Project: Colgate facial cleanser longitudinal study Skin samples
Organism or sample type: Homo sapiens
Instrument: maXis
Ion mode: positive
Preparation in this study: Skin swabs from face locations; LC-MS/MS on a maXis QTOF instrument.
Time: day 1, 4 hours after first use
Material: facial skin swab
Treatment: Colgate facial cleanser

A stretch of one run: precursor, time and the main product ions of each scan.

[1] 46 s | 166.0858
103.058 [44] 120.084 [1000]
149.057 [78] 162.013 [35]
166.089 [510]

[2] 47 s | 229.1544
103.080 [185] 116.069 [200]
117.087 [152] 118.086 [333]
169.085 [160] 176.984 [142]
183.116 [262] 186.957 [127]
187.923 [142] 204.967 [413]
205.977 [182] 211.109 [403]
225.004 [203] 229.158 [1000]

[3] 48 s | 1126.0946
188.069 [398] 189.072 [88]
190.074 [27] 191.074 [20]
203.134 [40] 205.096 [1000]
206.101 [106] 789.987 [35]
922.011 [310] 923.010 [44]

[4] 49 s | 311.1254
136.077 [296] 147.044 [339]
148.057 [266] 155.114 [245]
165.054 [725] 182.073 [1000]
188.072 [275] 218.081 [318]
233.122 [318] 237.146 [223]
253.257 [296] 295.097 [219]
309.120 [287] 309.192 [300]

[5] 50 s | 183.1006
97.067 [1000] 139.114 [663]
160.970 [780] 165.083 [494]

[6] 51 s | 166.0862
105.041 [304] 119.066 [57]
119.089 [53] 120.087 [295]
149.050 [211] 149.100 [194]
166.087 [1000]

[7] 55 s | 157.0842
91.055 [157] 99.078 [146]
110.074 [135] 157.088 [1000]

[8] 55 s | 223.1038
120.079 [787] 159.967 [461]
177.059 [1000] 177.093 [511]
189.120 [340] 195.979 [340]
205.100 [312] 217.068 [362]

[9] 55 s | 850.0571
241.961 [45] 248.922 [54]
250.912 [49] 274.982 [68]
299.930 [56] 319.933 [75]
431.966 [49] 594.020 [49]
655.980 [65] 675.984 [175]
808.000 [1000] 809.001 [114]
809.050 [68] 850.047 [348]

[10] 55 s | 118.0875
99.043 [129] 118.085 [1000]

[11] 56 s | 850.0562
152.075 [65] 161.036 [44]
330.992 [46] 451.938 [44]
524.968 [62] 543.945 [83]
563.956 [56] 584.953 [44]
655.965 [51] 675.972 [194]
807.995 [1000] 808.998 [175]
809.995 [51] 850.050 [391]

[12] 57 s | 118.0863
117.091 [214] 118.066 [496]
118.086 [1000] 118.126 [211]

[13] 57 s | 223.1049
82.946 [578] 93.071 [555]
120.082 [1000] 121.087 [211]
165.880 [378] 166.080 [822]
168.097 [778] 174.068 [578]
177.094 [600] 201.023 [256]
206.126 [611]

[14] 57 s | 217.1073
109.068 [71] 111.080 [100]
118.053 [102] 155.072 [75]
201.107 [55] 217.104 [1000]

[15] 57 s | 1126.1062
188.073 [306] 189.078 [46]
205.098 [1000] 206.102 [160]
207.104 [22] 790.003 [35]
922.023 [204] 923.034 [66]

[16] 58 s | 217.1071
104.079 [1000] 150.102 [554]
173.085 [554] 183.077 [489]
201.101 [576]

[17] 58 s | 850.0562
149.052 [82] 217.044 [72]
245.938 [67] 254.956 [69]
299.925 [80] 451.959 [94]
507.958 [81] 563.958 [74]
563.992 [74] 675.976 [100]
676.021 [120] 695.944 [73]
807.991 [1000] 808.999 [286]

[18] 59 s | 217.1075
97.098 [75] 110.105 [115]
121.104 [146] 129.052 [113]
143.997 [82] 155.108 [117]
157.091 [128] 172.056 [98]
172.130 [195] 173.129 [115]
181.074 [104] 182.135 [75]
188.075 [87] 217.107 [1000]

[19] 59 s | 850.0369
205.098 [71] 247.935 [69]
359.947 [67] 388.994 [64]
451.955 [77] 563.983 [81]
655.961 [60] 656.013 [61]
675.986 [162] 676.042 [72]
808.008 [1000] 808.989 [176]
809.028 [206] 850.043 [438]

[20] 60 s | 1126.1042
188.072 [557] 189.078 [95]
190.067 [29] 202.137 [30]
205.098 [1000] 206.103 [189]
207.080 [33] 226.922 [29]
545.968 [35] 564.787 [36]
677.996 [29] 921.873 [33]
922.006 [236] 923.027 [61]

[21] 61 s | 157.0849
94.026 [150] 95.062 [157]
110.070 [130] 125.004 [82]
139.080 [162] 157.088 [1000]

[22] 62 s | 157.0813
106.979 [1000]

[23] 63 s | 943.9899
168.081 [520] 202.086 [540]
326.181 [510] 343.956 [550]
351.946 [420] 383.117 [1000]
490.190 [550] 524.182 [360]
643.989 [580] 655.007 [360]
659.963 [470] 661.880 [400]
769.329 [350] 804.215 [350]

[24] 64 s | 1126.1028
188.070 [381] 189.065 [39]
205.096 [1000] 206.101 [98]
637.153 [22] 677.991 [71]
922.015 [255] 922.975 [27]

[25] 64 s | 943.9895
156.072 [69] 205.107 [86]
338.980 [41] 402.993 [67]
431.031 [110] 479.941 [24]
528.927 [61] 555.990 [104]
639.838 [90] 685.301 [71]
904.214 [49] 941.510 [80]
943.989 [1000]

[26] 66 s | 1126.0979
188.071 [344] 189.075 [24]
205.096 [1000] 206.100 [149]
922.010 [193] 923.018 [38]

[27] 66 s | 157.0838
88.983 [101] 110.076 [108]
125.003 [162] 139.075 [145]
157.083 [1000]

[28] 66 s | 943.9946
205.101 [36] 211.092 [102]
251.081 [86] 261.145 [68]
301.982 [48] 316.975 [66]
504.029 [55] 570.021 [77]
607.593 [98] 711.141 [47]
734.093 [40] 856.007 [120]
941.378 [47] 943.990 [1000]

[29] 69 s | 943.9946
194.942 [80] 249.052 [176]
250.055 [104] 315.097 [137]
329.961 [133] 497.120 [57]
617.597 [161] 643.136 [120]
652.070 [120] 699.333 [76]
712.945 [107] 737.169 [76]
924.365 [130] 943.994 [1000]

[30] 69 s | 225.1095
102.046 [177] 123.081 [210]
127.082 [214] 131.982 [192]
157.026 [221] 167.109 [184]
179.118 [328] 182.988 [59]
184.996 [192] 190.071 [236]
191.174 [288] 207.089 [140]
221.045 [148] 225.113 [1000]

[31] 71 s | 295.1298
115.068 [307] 137.096 [360]
137.128 [225] 166.091 [266]
168.075 [303] 173.998 [236]
208.104 [217] 225.020 [217]
252.974 [221] 259.161 [303]
277.125 [273] 278.117 [285]
293.159 [397] 295.131 [1000]

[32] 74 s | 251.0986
97.062 [338] 105.075 [386]
183.095 [291] 207.111 [257]
215.175 [286] 235.110 [176]
251.096 [1000]

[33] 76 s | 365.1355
84.080 [241] 157.080 [214]
167.074 [197] 176.109 [154]
181.089 [177] 188.068 [659]
189.060 [231] 205.102 [786]
216.137 [187] 224.074 [151]
303.094 [204] 305.240 [247]
342.160 [181] 365.137 [1000]

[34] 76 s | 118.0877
117.059 [275] 118.066 [987]
118.088 [1000]

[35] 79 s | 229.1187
103.074 [159] 109.100 [49]
116.073 [183] 118.087 [221]
141.044 [63] 168.037 [58]
169.095 [55] 183.112 [519]
184.124 [104] 187.973 [122]
203.038 [84] 211.116 [75]
211.138 [131] 229.121 [1000]

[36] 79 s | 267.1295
151.149 [850] 166.090 [850]
171.079 [800] 183.104 [700]
184.101 [850] 189.127 [617]
195.172 [700] 196.999 [983]
197.130 [967] 231.227 [983]
232.147 [900] 239.114 [1000]
249.085 [866] 250.178 [750]

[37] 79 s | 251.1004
101.095 [39] 152.031 [186]
163.037 [83] 168.982 [171]
188.149 [86] 205.126 [111]
229.046 [103] 239.249 [116]
245.106 [163] 249.159 [73]
249.188 [131] 251.097 [1000]

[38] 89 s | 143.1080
107.084 [227] 125.098 [221]
143.104 [1000]

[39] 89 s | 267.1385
112.970 [450] 120.077 [433]
125.143 [658] 133.055 [783]
166.093 [692] 169.122 [559]
183.095 [567] 185.156 [492]
203.114 [825] 207.138 [575]
209.069 [400] 220.143 [625]
249.086 [1000] 265.128 [559]

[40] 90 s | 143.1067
97.106 [132] 107.091 [260]
114.049 [193] 125.099 [495]
126.087 [128] 126.099 [174]
143.109 [1000]

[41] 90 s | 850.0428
209.953 [37] 251.096 [40]
300.938 [38] 409.997 [36]
411.955 [36] 431.944 [53]
592.031 [41] 655.974 [59]
675.980 [79] 694.004 [66]
808.003 [1000] 808.999 [211]
810.029 [48] 850.054 [361]

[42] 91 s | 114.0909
113.325 [51] 113.590 [60]
114.064 [242] 114.093 [1000]

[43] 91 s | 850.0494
227.925 [122] 238.012 [54]
299.943 [112] 319.929 [49]
337.099 [48] 432.946 [48]
563.952 [73] 583.970 [82]
675.984 [250] 677.007 [47]
807.995 [1000] 808.971 [98]
809.036 [149] 850.056 [453]

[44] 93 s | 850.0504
299.936 [56] 319.911 [67]
339.933 [76] 348.974 [54]
355.204 [53] 451.948 [66]
523.953 [68] 539.979 [53]
564.001 [54] 573.007 [65]
655.954 [54] 675.978 [87]
808.005 [1000] 809.011 [161]

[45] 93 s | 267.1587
87.102 [322] 98.103 [379]
99.117 [299] 111.091 [98]
113.058 [282] 129.052 [305]
172.126 [477] 183.116 [373]
213.114 [178] 227.202 [287]
237.214 [310] 248.241 [299]
249.095 [1000] 250.086 [327]

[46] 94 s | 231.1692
116.070 [92] 141.063 [77]
168.073 [167] 169.088 [132]
184.117 [181] 185.157 [128]
185.180 [110] 207.054 [79]
227.012 [59] 231.167 [1000]

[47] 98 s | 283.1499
83.089 [223] 95.089 [254]
113.076 [159] 130.048 [223]
155.113 [171] 169.995 [174]
199.179 [217] 223.098 [251]
231.092 [165] 243.240 [263]
249.145 [226] 262.006 [171]
265.237 [190] 283.153 [1000]

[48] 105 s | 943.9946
292.118 [101] 314.164 [25]
344.058 [48] 350.077 [62]
373.065 [62] 417.046 [72]
465.209 [79] 565.978 [79]
594.332 [44] 719.123 [37]
792.302 [49] 920.360 [53]
939.340 [19] 943.988 [1000]

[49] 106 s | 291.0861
97.039 [148] 123.045 [198]
139.039 [1000] 169.055 [252]
178.064 [162] 182.076 [143]
207.063 [293] 224.099 [126]
232.162 [150] 247.107 [307]
269.061 [169] 273.138 [217]
273.259 [152] 291.089 [717]

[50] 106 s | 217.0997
95.089 [65] 129.072 [184]
144.081 [383] 145.090 [172]
155.112 [341] 174.988 [131]
182.087 [116] 183.098 [288]
189.123 [169] 193.977 [134]
217.097 [1000]

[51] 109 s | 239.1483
89.066 [514] 96.084 [367]
112.964 [780] 120.078 [523]
125.868 [715] 133.082 [1000]
149.132 [505] 151.098 [147]
166.096 [615] 177.110 [376]
188.065 [330] 220.134 [642]

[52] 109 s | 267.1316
91.059 [732] 125.062 [1000]
125.103 [930] 136.964 [845]
149.130 [860] 193.103 [507]
219.984 [254] 225.141 [465]
229.116 [916] 239.052 [803]
241.076 [746] 249.259 [690]
265.105 [817]

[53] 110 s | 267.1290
81.074 [149] 109.100 [218]
168.047 [101] 181.083 [104]
183.107 [121] 189.113 [112]
201.054 [84] 207.102 [206]
231.137 [119] 239.152 [136]
248.076 [82] 249.145 [185]
251.145 [101] 267.128 [1000]

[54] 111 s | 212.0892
86.095 [127] 105.029 [281]
106.041 [161] 143.998 [279]
150.062 [181] 157.078 [199]
157.099 [127] 167.059 [56]
167.105 [138] 169.081 [165]
169.129 [143] 195.067 [118]
197.093 [123] 212.092 [1000]

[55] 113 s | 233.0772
192.957 [1000] 193.096 [773]
208.962 [848] 230.758 [227]

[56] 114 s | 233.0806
136.953 [107] 156.072 [96]
172.120 [113] 179.003 [52]
215.145 [35] 233.078 [1000]

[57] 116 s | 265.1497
120.083 [296] 121.099 [185]
133.097 [182] 137.100 [130]
168.063 [130] 168.089 [163]
179.140 [152] 189.095 [138]
211.127 [138] 240.134 [166]
241.008 [146] 242.930 [146]
248.131 [130] 265.153 [1000]

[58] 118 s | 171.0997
148.018 [161] 150.019 [152]
171.101 [1000]

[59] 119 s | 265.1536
91.057 [207] 120.083 [418]
123.107 [128] 127.081 [181]
130.058 [237] 166.083 [128]
173.137 [128] 199.026 [122]
209.115 [122] 219.143 [158]
228.162 [196] 237.109 [196]
250.107 [153] 265.150 [1000]

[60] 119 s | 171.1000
125.099 [88] 171.098 [1000]

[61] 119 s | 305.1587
101.079 [103] 123.044 [68]
132.101 [120] 137.060 [144]
161.102 [78] 172.002 [84]
176.106 [74] 190.040 [92]
208.135 [82] 221.158 [70]
257.196 [71] 260.114 [99]
288.120 [79] 305.160 [1000]

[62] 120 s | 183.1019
97.968 [65] 99.047 [74]
123.042 [161] 125.058 [72]
135.971 [119] 136.071 [49]
139.040 [92] 141.959 [61]
159.961 [66] 165.060 [89]
165.094 [307] 167.107 [84]
170.060 [131] 183.103 [1000]

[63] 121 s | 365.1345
99.043 [131] 166.062 [138]
166.088 [105] 173.088 [140]
182.051 [117] 185.079 [230]
203.074 [144] 215.132 [103]
223.093 [107] 307.142 [113]
345.094 [257] 345.202 [115]
347.193 [152] 365.138 [1000]

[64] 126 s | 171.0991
125.097 [70] 125.117 [26]
144.100 [166] 171.101 [1000]

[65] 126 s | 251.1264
120.079 [68] 133.062 [38]
135.104 [44] 173.096 [10]
185.171 [49] 191.071 [56]
193.126 [60] 208.067 [43]
223.061 [49] 230.002 [64]
233.186 [28] 235.129 [38]
251.124 [1000]

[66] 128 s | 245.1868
85.029 [140] 86.097 [234]
110.027 [120] 129.064 [120]
132.032 [125] 132.108 [168]
135.117 [114] 181.057 [149]
184.098 [129] 200.126 [114]
209.166 [146] 211.129 [199]
226.181 [110] 245.188 [1000]

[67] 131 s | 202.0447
102.090 [72] 140.107 [209]
157.121 [91] 159.078 [75]
165.133 [66] 175.030 [107]
183.107 [142] 183.140 [142]
184.071 [94] 185.080 [39]
202.044 [1000]

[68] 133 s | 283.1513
135.117 [107] 165.058 [146]
177.131 [143] 181.164 [125]
194.116 [89] 205.115 [94]
210.195 [111] 219.144 [208]
243.236 [120] 249.145 [104]
251.152 [104] 266.106 [150]
281.142 [177] 283.150 [1000]

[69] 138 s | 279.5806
149.103 [798] 157.087 [697]
163.155 [808] 164.063 [586]
185.083 [667] 205.092 [1000]
234.091 [545] 234.112 [566]
234.159 [505] 236.070 [545]
241.047 [485] 244.161 [758]
262.028 [505] 263.166 [555]

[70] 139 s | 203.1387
107.089 [127] 114.126 [80]
115.075 [79] 160.093 [96]
168.101 [136] 169.092 [115]
171.105 [107] 177.126 [101]
184.117 [72] 203.139 [1000]

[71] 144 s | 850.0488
237.015 [59] 301.116 [64]
389.132 [67] 471.969 [76]
486.193 [61] 523.973 [75]
543.969 [133] 561.994 [65]
605.210 [73] 635.970 [77]
675.974 [218] 808.005 [1000]
809.010 [168] 850.049 [324]

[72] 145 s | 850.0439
227.929 [64] 259.952 [61]
289.944 [73] 329.990 [67]
339.934 [75] 411.947 [67]
451.944 [66] 467.180 [97]
543.961 [77] 655.959 [75]
675.989 [167] 807.996 [1000]
808.990 [195] 850.047 [507]

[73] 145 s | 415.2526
89.062 [416] 95.088 [275]
133.088 [1000] 147.113 [171]
190.067 [191] 208.143 [185]
239.147 [208] 247.109 [169]
265.134 [191] 265.165 [183]
274.120 [202] 321.175 [169]
330.141 [180] 371.228 [236]

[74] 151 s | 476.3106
89.059 [279] 97.027 [163]
110.076 [147] 133.047 [171]
208.126 [145] 209.118 [197]
215.142 [360] 233.079 [147]
263.125 [152] 275.126 [199]
277.097 [233] 344.146 [163]
459.279 [1000] 460.294 [181]

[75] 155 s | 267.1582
121.101 [33] 159.076 [45]
171.083 [46] 174.074 [35]
187.080 [50] 203.063 [35]
219.090 [29] 231.130 [33]
244.048 [35] 249.112 [1000]
249.164 [33] 250.111 [230]
250.150 [49] 251.121 [28]

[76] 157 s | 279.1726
86.097 [208] 120.079 [972]
121.084 [252] 159.075 [79]
167.113 [120] 205.116 [69]
217.100 [70] 232.123 [85]
235.133 [88] 237.098 [166]
244.161 [108] 249.152 [69]
260.208 [114] 279.172 [1000]

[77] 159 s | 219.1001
111.041 [287] 111.080 [491]
141.069 [602] 155.102 [380]
157.057 [537] 170.047 [889]
174.063 [889] 174.089 [537]
175.077 [1000] 187.072 [630]
189.089 [917] 201.091 [806]

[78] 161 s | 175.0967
146.070 [72] 157.015 [123]
157.083 [395] 157.965 [107]
159.073 [144] 175.099 [1000]

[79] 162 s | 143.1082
97.099 [127] 125.096 [1000]
143.108 [829]

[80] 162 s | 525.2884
126.089 [44] 167.076 [52]
181.050 [125] 207.073 [38]
219.100 [101] 233.130 [31]
237.116 [73] 267.157 [48]
281.130 [85] 283.119 [33]
283.152 [38] 309.139 [40]
325.145 [47] 525.282 [1000]

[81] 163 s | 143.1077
97.101 [436] 100.075 [44]
107.086 [111] 125.094 [844]
143.108 [1000]

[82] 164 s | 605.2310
132.102 [364] 156.077 [414]
159.077 [355] 167.065 [665]
181.079 [364] 225.081 [463]
249.110 [1000] 251.118 [655]
295.103 [369] 321.131 [389]
365.129 [359] 432.193 [404]
591.364 [389] 602.209 [379]

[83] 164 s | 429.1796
133.056 [146] 163.046 [142]
173.095 [130] 190.106 [123]
225.151 [111] 233.121 [258]
251.130 [1000] 252.130 [180]
263.174 [117] 267.160 [97]
269.143 [97] 290.079 [101]
294.174 [108] 411.176 [98]

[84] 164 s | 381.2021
181.086 [151] 192.086 [109]
207.069 [136] 215.145 [129]
219.106 [122] 233.124 [131]
249.114 [198] 333.158 [146]
345.148 [191] 345.179 [137]
346.195 [118] 363.169 [328]
379.182 [300] 381.205 [1000]

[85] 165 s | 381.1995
143.117 [53] 171.123 [54]
184.079 [71] 187.148 [53]
215.148 [88] 219.103 [72]
249.120 [95] 345.179 [121]
363.157 [100] 363.200 [121]
364.156 [57] 364.193 [83]
379.193 [123] 381.202 [1000]

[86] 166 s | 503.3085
89.060 [98] 133.086 [342]
177.110 [388] 181.055 [50]
221.136 [96] 239.145 [37]
265.139 [55] 265.160 [63]
283.174 [89] 309.183 [41]
327.199 [62] 415.255 [55]
459.285 [68] 503.311 [1000]

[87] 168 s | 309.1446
79.058 [46] 139.055 [89]
144.957 [37] 155.106 [36]
163.079 [44] 165.128 [36]
182.049 [47] 207.134 [52]
219.097 [46] 275.203 [38]
289.186 [69] 290.205 [41]
307.150 [206] 309.144 [1000]

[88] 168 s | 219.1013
155.114 [344] 159.053 [271]
174.070 [234] 175.017 [197]
176.091 [369] 178.053 [275]
189.082 [500] 200.128 [344]
201.084 [303] 201.114 [443]
219.099 [1000]

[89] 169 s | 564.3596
87.047 [272] 89.059 [236]
147.081 [236] 177.113 [236]
187.081 [269] 230.123 [249]
268.171 [329] 277.149 [568]
283.149 [246] 367.167 [339]
529.253 [306] 547.346 [1000]
548.297 [375] 549.372 [272]

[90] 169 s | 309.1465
102.058 [224] 109.060 [167]
164.116 [178] 175.079 [191]
177.093 [178] 193.113 [173]
207.117 [183] 208.137 [167]
209.123 [276] 237.098 [232]
285.078 [204] 291.198 [170]
307.155 [807] 309.148 [1000]

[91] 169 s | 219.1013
81.072 [196] 113.058 [272]
120.062 [286] 149.130 [67]
155.110 [335] 169.064 [143]
170.075 [259] 173.110 [210]
174.066 [245] 179.091 [348]
185.117 [161] 189.089 [375]
201.108 [1000] 206.044 [179]
